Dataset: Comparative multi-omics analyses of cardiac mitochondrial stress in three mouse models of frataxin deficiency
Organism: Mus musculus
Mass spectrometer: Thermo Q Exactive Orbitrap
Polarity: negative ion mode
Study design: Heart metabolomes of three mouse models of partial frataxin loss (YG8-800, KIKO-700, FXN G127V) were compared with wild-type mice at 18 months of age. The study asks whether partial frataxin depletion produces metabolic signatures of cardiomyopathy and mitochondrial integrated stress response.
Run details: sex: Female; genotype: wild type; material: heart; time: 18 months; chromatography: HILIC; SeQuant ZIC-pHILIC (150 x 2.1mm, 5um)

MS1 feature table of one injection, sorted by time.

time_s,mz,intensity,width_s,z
811,141.092,2.0e4,15,-
811,198.077,2.0e4,11,-
812,254.913,4.6e4,13,-
812,150.991,4.3e4,179,-
812,177.034,2.3e4,20,-
812,181.025,2.3e4,256,-
812,117.016,1.7e4,12,-
813,263.475,1.0e5,23,-
813,296.008,1.0e5,30,-
813,274.872,3.9e4,15,-
813,191.010,2.4e4,17,-
813,840.043,2.1e4,10,-
813,252.490,2.1e4,19,-
813,128.040,1.9e4,13,-
815,402.995,1.5e5,15,-
815,742.067,1.1e5,15,1
815,467.044,4.5e4,12,-
815,112.990,2.4e4,13,-
815,96.973,2.0e4,13,-
815,187.015,2.0e4,11,-
815,264.474,1.9e4,8,-
816,114.936,9.8e4,6,-
816,177.048,2.4e4,14,-
817,293.486,5.6e4,28,-
817,587.979,4.4e4,25,-
817,166.018,3.2e4,25,-
817,304.991,3.1e4,14,-
817,603.964,3.1e4,17,-
817,298.931,2.7e4,20,-
817,434.864,2.5e4,14,-
817,125.900,2.3e4,13,-
817,140.072,2.2e4,6,-
818,326.973,5.0e4,14,-
818,209.019,4.7e4,20,-
818,228.996,4.5e4,17,-
818,625.948,4.2e4,19,-
818,564.063,4.1e4,13,-
818,527.970,3.7e4,22,-
818,121.040,2.6e4,14,-
818,292.915,2.1e4,14,-
